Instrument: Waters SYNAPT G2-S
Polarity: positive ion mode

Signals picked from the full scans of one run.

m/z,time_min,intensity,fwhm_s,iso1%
357.063,16.38,6.6e2,30,-
182.188,16.39,1.5e3,156,-
687.191,16.42,5.2e3,248,-
304.057,16.42,1.5e3,85,-
473.128,16.42,1.2e3,39,-
360.082,16.42,1.1e3,69,-
389.391,16.42,9.0e2,99,-
420.235,16.42,6.3e2,84,-
500.475,16.42,6.2e2,8,-
326.373,16.44,1.4e3,130,-
781.142,16.44,6.9e2,14,30
305.043,16.47,1.0e3,11,-
348.321,16.47,7.5e2,37,-
240.229,16.47,7.1e2,100,-
318.073,16.49,8.9e2,36,-
418.237,16.49,7.9e2,38,-
243.131,16.49,6.7e2,10,-
352.121,16.51,2.1e3,142,-
208.094,16.51,9.6e2,45,-
423.192,16.53,1.8e3,112,-
376.095,16.53,8.1e2,39,-
610.174,16.54,1.6e4,243,61
516.533,16.54,9.8e2,22,-
295.124,16.56,1.8e3,84,-
538.155,16.56,1.8e3,161,-
423.157,16.56,1.5e3,60,-
688.189,16.58,2.7e3,199,-
130.157,16.58,1.2e3,97,-
363.367,16.58,6.2e2,79,-
241.269,16.59,1.2e3,191,-
837.226,16.59,8.4e2,71,-
180.099,16.59,7.4e2,95,-
365.105,16.59,7.4e2,20,-
402.092,16.61,4.1e3,189,-
294.070,16.61,1.3e3,156,-
779.139,16.61,1.2e3,38,-
446.128,16.61,9.5e2,56,-
537.157,16.63,2.5e3,173,-
305.041,16.63,1.2e3,29,-
266.995,16.63,7.1e2,25,-
